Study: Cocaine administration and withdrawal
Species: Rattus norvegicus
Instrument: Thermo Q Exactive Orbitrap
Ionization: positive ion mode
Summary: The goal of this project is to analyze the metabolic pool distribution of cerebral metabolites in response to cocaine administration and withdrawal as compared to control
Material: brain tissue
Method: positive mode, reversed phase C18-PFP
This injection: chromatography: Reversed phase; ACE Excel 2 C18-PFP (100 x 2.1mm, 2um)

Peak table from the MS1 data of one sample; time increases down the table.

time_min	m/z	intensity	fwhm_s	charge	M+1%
4.64	208.0	1.3e5	2	-	-
4.64	95.7	8.0e4	9	-	-
4.64	650.0	7.1e4	2	1	37
4.64	652.5	5.7e4	2	-	-
4.64	191.1	5.6e4	3	-	-
4.64	517.2	4.9e4	3	-	-
4.64	245.1	4.1e4	3	-	-
4.64	316.3	3.9e4	3	-	-
4.64	519.1	3.7e4	3	-	-
4.64	646.2	3.4e4	4	-	-
4.64	529.0	3.4e4	3	-	-
4.64	522.2	3.2e4	4	1	48
4.64	511.1	3.2e4	4	-	-
4.65	532.5	1.2e5	3	-	-
4.65	661.2	1.1e5	2	1	42
4.65	177.1	9.4e4	3	-	-
4.65	529.2	4.7e4	3	-	-
4.65	672.1	9.4e4	2	1	39
4.65	543.3	5.2e4	2	1	46
4.65	538.0	4.6e4	3	-	-
4.65	394.4	4.0e4	3	-	-
4.65	531.0	3.9e4	2	-	-
4.65	534.6	3.9e4	3	-	-
4.65	667.6	3.9e4	3	-	-
4.65	663.5	3.7e4	2	1	42
4.66	536.4	4.0e4	2	-	-
4.66	674.6	3.4e4	2	-	-
4.67	683.1	6.5e4	2	-	-
4.67	546.6	4.8e4	2	-	-
4.67	545.2	4.3e4	4	-	-
4.67	685.6	4.1e4	2	-	-
4.67	567.3	3.7e4	4	-	-
4.67	539.9	3.5e4	3	-	-
4.67	679.3	3.4e4	2	-	-
4.67	560.7	9.7e4	2	-	-
4.67	550.7	8.6e4	4	-	-
4.67	552.1	6.5e4	2	-	-
4.67	554.1	6.4e4	2	-	-
4.67	694.1	6.0e4	2	-	-
4.67	556.2	5.8e4	2	-	-
4.67	555.4	5.5e4	2	-	-
4.67	689.8	4.9e4	2	-	-
4.67	548.7	4.7e4	2	-	-
4.67	695.5	3.9e4	2	-	-
4.67	706.5	3.5e4	2	-	-
4.67	696.5	3.5e4	2	1	37
4.67	694.7	3.2e4	2	-	-
4.68	568.7	9.5e4	2	-	-
4.68	705.0	8.1e4	2	-	-
4.68	564.3	6.7e4	3	-	-
4.68	562.9	6.1e4	2	-	-
4.68	557.1	4.7e4	3	1	55
4.69	716.3	9.5e4	2	-	-
4.69	569.6	8.8e4	2	1	35
4.69	573.1	8.7e4	2	1	48
4.69	582.0	6.1e4	2	-	-
4.69	566.2	5.4e4	2	-	-
4.69	322.1	4.0e4	3	-	-
4.69	707.6	3.2e4	2	-	-
4.70	727.2	9.9e4	2	1	43
4.70	206.9	5.4e4	14	-	-
4.70	582.5	5.4e4	2	-	-
4.70	580.6	5.1e4	3	-	-
4.70	328.4	4.3e4	2	-	-
4.70	483.6	3.8e4	3	-	-
4.70	718.5	3.3e4	2	-	-
4.70	571.1	3.2e4	3	-	-
4.70	590.8	9.6e4	2	-	-
4.70	587.5	8.2e4	2	-	-
4.70	583.9	6.9e4	2	-	-
4.70	734.0	3.8e4	2	-	-
4.70	435.3	3.4e4	2	-	-
4.71	599.5	1.1e5	2	1	50
4.71	498.2	1.0e5	2	-	-
4.71	506.4	9.6e4	4	1	45
4.71	749.3	9.0e4	2	1	44
4.71	738.1	8.6e4	2	-	-
4.71	502.8	6.2e4	3	-	-
4.71	581.7	4.5e4	2	-	-
4.71	492.9	4.0e4	2	-	-
4.71	307.1	3.9e4	2	-	-
4.71	491.8	3.7e4	3	-	-
4.71	488.3	3.6e4	3	1	43
4.71	490.8	3.5e4	3	-	-
4.72	603.8	1.1e5	3	-	-
4.72	589.1	9.3e4	2	-	-
4.72	760.2	7.2e4	2	-	-
4.72	505.6	7.1e4	2	-	-
4.72	598.2	6.8e4	2	-	-
4.72	601.6	6.3e4	2	-	-
4.72	496.0	3.2e4	4	-	-
4.72	612.8	1.1e5	2	-	-
4.72	604.2	9.8e4	3	-	-
4.72	512.9	9.2e4	2	-	-
4.72	608.4	7.6e4	4	-	-
4.72	605.0	7.0e4	2	-	-
4.72	514.6	5.7e4	2	-	-
4.72	609.4	5.0e4	2	-	-
4.72	509.8	4.2e4	3	-	-
4.72	503.7	3.8e4	2	-	-
4.72	510.7	3.8e4	3	-	-
4.72	501.7	3.3e4	2	-	-
4.73	621.5	1.1e5	3	-	-
4.73	521.1	1.1e5	2	1	31
4.73	613.9	9.4e4	2	-	-
4.73	517.5	7.4e4	2	1	38
4.73	513.6	7.2e4	3	-	-
4.73	610.2	6.7e4	3	-	-
4.73	615.6	5.9e4	2	-	-
4.73	510.2	5.7e4	3	-	-
4.73	606.8	5.3e4	3	-	-
4.73	616.9	5.0e4	2	-	-
4.73	524.7	4.5e4	3	-	-
4.73	508.9	4.2e4	2	-	-
4.73	515.8	3.4e4	4	-	-
4.73	610.9	3.2e4	2	-	-
4.73	626.1	1.2e5	2	-	-
4.73	528.5	1.1e5	2	-	-
4.73	255.4	1.0e5	3	-	-
4.73	520.3	1.0e5	2	-	-
4.73	527.6	9.6e4	3	-	-
4.73	242.3	7.7e4	2	-	-
4.73	408.3	7.3e4	3	-	-
4.73	782.3	6.9e4	2	1	47
4.73	270.2	5.4e4	2	-	-
4.73	532.0	5.4e4	4	-	-
4.73	529.2	5.0e4	4	-	-
4.73	316.2	4.4e4	3	-	-
4.73	261.2	4.4e4	4	-	-
4.73	519.0	4.0e4	5	-	-
4.73	533.0	3.5e4	5	-	-
4.73	298.0	3.5e4	2	-	-
4.73	95.3	3.4e4	4	-	-
4.74	535.7	1.3e5	2	1	37
4.74	627.9	8.4e4	2	1	35
4.74	634.8	8.0e4	2	1	54
4.74	624.4	7.8e4	2	-	-
4.74	540.9	4.0e4	3	-	-
4.74	532.4	3.9e4	3	-	-
4.74	794.4	3.7e4	2	-	-
4.75	96.0	1.3e5	6	-	-
4.75	638.2	1.2e5	4	1	60
4.75	647.1	1.1e5	2	-	-
4.75	542.3	1.1e5	2	-	-
4.75	643.6	7.9e4	2	1	36
4.75	542.9	7.9e4	3	-	-
4.75	640.3	7.8e4	2	-	-
4.75	260.1	6.2e4	2	-	-
4.75	637.0	6.0e4	2	-	-
4.75	188.1	5.9e4	3	-	-
4.75	543.8	4.6e4	2	-	-
4.75	633.0	3.9e4	3	-	-
4.75	550.3	1.1e5	3	-	-
4.75	656.5	1.1e5	3	-	-
4.75	244.2	1.0e5	2	-	-
4.75	649.0	8.0e4	2	-	-
4.75	652.5	7.0e4	3	-	-
4.75	645.4	5.8e4	3	-	-
4.75	539.6	5.8e4	3	-	-
4.75	554.0	4.6e4	2	-	-
4.75	804.3	4.2e4	2	1	51
4.75	245.2	4.2e4	2	-	-
4.75	816.2	4.1e4	2	1	60
4.75	176.1	3.6e4	43	-	-
4.75	530.5	3.1e4	2	-	-
4.76	557.0	1.3e5	2	-	-
4.76	664.7	1.0e5	2	-	-
4.76	557.8	8.8e4	2	-	-
4.76	657.7	8.2e4	3	-	-
4.76	558.6	8.1e4	3	-	-
4.76	268.2	6.2e4	3	-	-
4.76	666.3	6.0e4	3	-	-
4.76	547.2	5.9e4	2	-	-
4.76	555.3	5.3e4	3	-	-
4.76	654.4	4.8e4	2	-	-
4.76	650.4	3.8e4	3	1	44
4.76	552.9	3.5e4	3	-	-
4.76	573.1	3.2e4	4	-	-
4.77	564.3	1.3e5	2	1	47
4.77	571.6	1.2e5	3	-	-
4.77	395.4	1.0e5	2	-	-
4.77	95.6	8.9e4	4	-	-
4.77	379.2	8.4e4	2	1	26
4.77	682.3	8.3e4	2	-	-
4.77	561.5	6.3e4	2	-	-
4.77	568.7	6.2e4	2	-	-
4.77	566.2	5.3e4	2	-	-
4.77	272.1	4.5e4	3	-	-
4.77	401.4	4.2e4	2	-	-
4.77	659.7	3.2e4	4	-	-
4.78	579.0	9.6e4	2	1	51
4.78	691.0	5.5e4	2	1	44
4.78	571.0	4.6e4	2	-	-
4.78	675.3	4.4e4	3	-	-
4.78	668.4	3.1e4	2	-	-
4.79	586.4	9.9e4	3	1	61
4.79	594.5	6.0e4	2	1	59
4.79	699.8	5.1e4	2	-	-
4.79	426.1	4.7e4	3	-	-
4.79	569.1	4.3e4	5	-	-
4.79	212.2	3.6e4	16	-	-
4.79	593.6	5.5e4	2	-	-
4.79	583.5	4.9e4	2	-	-
4.79	718.5	3.5e4	2	-	-
4.79	576.3	3.3e4	3	-	-
4.80	175.0	5.5e4	63	-	-
4.80	338.1	5.1e4	2	-	-
4.80	282.4	3.3e4	9	-	-
4.80	517.9	3.2e4	3	-	-
4.81	358.3	4.0e4	6	-	-
4.81	244.1	1.2e5	2	-	-
4.82	409.2	5.9e4	4	-	-
4.82	155.1	4.9e4	69	-	-
4.83	422.3	5.0e4	2	1	45
4.84	207.1	1.0e5	2	-	-
4.84	86.5	3.3e4	15	-	-
4.85	205.0	1.1e5	18	-	-
4.85	336.3	5.9e4	3	-	-
4.86	194.2	4.9e4	4	-	-
4.86	344.3	3.3e4	3	-	-
4.86	160.3	4.1e4	38	-	-
4.87	348.1	4.6e4	6	-	-
4.87	398.0	4.1e4	3	-	-
4.87	404.1	3.1e4	3	-	-
4.88	219.2	6.0e4	3	-	-
4.88	284.1	6.0e4	2	-	-
4.88	479.3	3.7e4	4	1	42
4.88	214.2	3.5e4	6	-	-
4.88	449.1	3.1e4	3	-	-
4.88	218.1	5.9e4	5	-	-
4.89	206.2	8.3e4	5	-	-
4.90	288.3	6.2e4	3	-	-
4.90	195.0	5.8e4	17	-	-
4.91	172.3	5.7e4	4	-	-
4.91	230.1	4.4e4	3	-	-
4.92	329.1	6.6e4	3	-	-
4.92	327.1	5.5e4	3	-	-
4.93	183.1	7.3e4	5	-	-
4.93	344.0	5.7e4	3	-	-
4.93	310.3	5.2e4	4	-	-
4.93	95.4	4.6e4	16	-	-
4.93	388.1	3.5e4	6	-	-
4.93	372.2	3.1e4	3	-	-
4.93	405.5	6.0e4	2	-	-
4.93	390.6	4.6e4	2	-	-
4.93	365.3	3.1e4	4	-	-
4.94	270.1	1.1e5	2	-	-
4.94	253.1	8.1e4	3	-	-
4.94	263.0	7.5e4	3	-	-
4.94	265.0	5.6e4	3	-	-
4.94	293.1	5.3e4	3	-	-
4.94	292.1	5.0e4	3	-	-
4.94	302.2	4.2e4	3	-	-
4.94	252.3	3.6e4	2	-	-
4.94	275.1	3.1e4	10	-	-
4.95	415.3	4.9e4	3	-	-
4.95	354.2	3.4e4	3	-	-
4.96	244.1	7.5e4	2	-	-
4.96	341.3	3.2e4	4	-	-
4.96	506.8	3.5e4	4	1	41
4.97	298.2	3.8e4	6	-	-
4.98	268.1	6.8e4	2	-	-
4.98	500.2	3.5e4	3	-	-
4.98	511.4	3.3e4	9	-	-
4.99	350.2	4.7e4	6	-	-
4.99	489.2	3.2e4	12	-	-
5.00	248.0	9.5e4	2	-	-
5.00	201.0	9.5e4	5	-	-
5.00	451.2	8.3e4	2	1	31
5.00	473.5	7.9e4	2	1	22
5.00	231.2	6.0e4	5	-	-
5.00	238.0	3.5e4	3	-	-
5.01	498.1	1.3e5	2	1	36
5.01	467.5	9.2e4	3	-	-
5.01	338.2	7.5e4	2	-	-
5.01	343.3	6.6e4	2	-	-
5.01	497.3	3.7e4	2	-	-
5.01	247.2	3.6e4	7	-	-
5.01	466.2	3.5e4	3	-	-
5.01	316.2	3.5e4	6	-	-
5.01	394.2	3.4e4	2	-	-
5.01	246.1	6.2e4	3	-	-
5.01	250.1	4.4e4	3	-	-
5.01	282.3	4.2e4	9	-	-
5.01	374.3	3.3e4	6	-	-
5.01	480.9	3.2e4	9	-	-
5.01	283.3	3.1e4	4	-	-
5.03	304.1	4.7e4	5	-	-
5.03	326.5	1.1e5	2	1	36
5.03	232.1	9.9e4	3	-	-
5.03	264.0	8.7e4	2	-	-
5.03	215.2	7.9e4	2	-	-
5.03	269.1	6.3e4	6	-	-
5.03	328.2	3.5e4	9	-	-
5.04	254.1	7.8e4	2	-	-
5.04	258.1	6.2e4	4	-	-
5.04	221.2	5.8e4	5	-	-
5.04	233.2	5.4e4	13	-	-
5.04	237.2	4.7e4	8	-	-
5.04	286.2	3.2e4	18	-	-
5.05	299.3	8.2e4	4	-	-
5.05	332.1	7.9e4	2	-	-
5.05	241.2	3.2e4	17	-	-
5.06	294.1	8.0e4	3	-	-
5.06	271.1	6.7e4	5	-	-
5.07	335.2	1.1e5	2	1	25
5.07	329.4	5.7e4	3	-	-
5.08	402.4	1.1e5	2	1	29
5.08	239.2	8.9e4	3	-	-
5.08	526.3	3.2e4	5	-	-
5.09	334.0	1.2e5	2	-	-
5.09	251.1	9.7e4	2	-	-
5.09	339.3	6.5e4	2	-	-
5.09	389.2	6.3e4	3	1	41
5.09	373.3	6.0e4	2	-	-
5.09	391.2	4.2e4	3	-	-
5.09	558.3	3.6e4	3	-	-
5.09	416.2	3.2e4	6	-	-
5.09	620.6	3.1e4	4	-	-
5.09	520.1	6.7e4	3	1	38
5.09	144.5	4.7e4	4	-	-
5.10	284.0	1.3e5	2	-	-
5.10	428.4	9.2e4	2	-	-
5.10	525.3	4.4e4	4	-	-
5.11	96.0	9.8e4	3	-	-
5.11	519.7	8.2e4	2	-	-
5.11	454.1	6.6e4	2	1	30
5.11	400.4	4.3e4	3	-	-
5.11	594.1	3.3e4	4	-	-
5.11	459.4	3.3e4	3	-	-
5.11	267.2	1.3e5	2	-	-
5.11	341.3	5.2e4	3	-	-
5.11	545.4	4.9e4	2	-	-
5.11	302.1	4.7e4	3	-	-
5.11	523.1	4.1e4	3	1	55
5.12	196.8	1.3e5	28	-	-
5.12	244.1	1.1e5	3	-	-
5.12	570.2	1.1e5	2	1	45
5.12	539.5	8.6e4	2	-	-
5.12	216.2	7.4e4	12	-	-
5.12	426.4	6.7e4	3	-	-
5.12	538.1	4.8e4	3	-	-
5.12	503.0	4.7e4	6	-	-
5.12	569.5	3.5e4	4	-	-
5.12	546.5	3.1e4	5	-	-
5.13	430.5	1.0e5	2	-	-
5.13	277.2	7.3e4	6	-	-
5.13	276.1	5.9e4	9	-	-
5.13	431.5	5.5e4	3	-	-
5.13	305.4	3.6e4	5	-	-
5.14	228.4	1.0e5	3	-	-
5.14	259.2	4.6e4	10	-	-
5.14	242.2	3.3e4	9	-	-
5.14	616.2	3.3e4	2	-	-
5.14	243.2	5.3e4	4	-	-
5.14	351.2	3.3e4	11	-	-
5.14	621.4	3.1e4	5	-	-
5.16	344.1	5.4e4	4	-	-
5.16	265.2	4.6e4	4	-	-
5.16	647.1	1.1e5	2	1	42
5.16	236.2	8.8e4	3	-	-
5.16	345.3	4.9e4	3	-	-
5.16	104.3	4.9e4	15	-	-
5.16	327.2	4.6e4	2	-	-
5.16	336.5	4.4e4	2	-	-
5.16	382.4	3.4e4	4	-	-
5.17	646.1	6.6e4	2	-	-
5.17	669.4	5.7e4	3	-	-
5.17	377.2	4.9e4	2	-	-
5.17	598.1	4.3e4	4	-	-
5.17	95.5	4.0e4	2	-	-
5.17	595.2	3.8e4	3	-	-
5.18	383.2	5.4e4	3	-	-
5.18	213.2	4.7e4	7	-	-
5.18	298.2	4.1e4	5	-	-
5.18	322.3	3.5e4	4	-	-
5.18	599.5	3.1e4	9	1	43
5.18	320.2	8.7e4	2	-	-
5.18	296.2	8.6e4	2	-	-
5.18	297.2	8.2e4	2	-	-
5.18	466.2	7.5e4	3	1	49
5.18	343.1	5.6e4	4	-	-
5.18	574.2	5.2e4	2	1	58
5.18	321.2	3.5e4	10	-	-
5.18	508.4	3.3e4	4	-	-
5.19	294.1	9.1e4	2	-	-
5.19	331.4	8.2e4	2	-	-
5.19	376.1	4.7e4	5	-	-
5.19	626.4	4.0e4	4	-	-
5.20	642.2	8.1e4	3	1	50
5.20	431.4	5.1e4	2	1	45
5.20	534.3	5.0e4	3	1	43
5.20	368.4	3.3e4	4	-	-
5.21	456.4	6.7e4	2	-	-
5.21	249.2	5.2e4	5	-	-
5.21	457.4	4.8e4	2	-	-
5.21	608.4	3.6e4	9	-	-
5.22	193.2	3.4e4	10	-	-
5.23	360.0	1.1e5	2	-	-
5.23	287.2	4.0e4	9	-	-
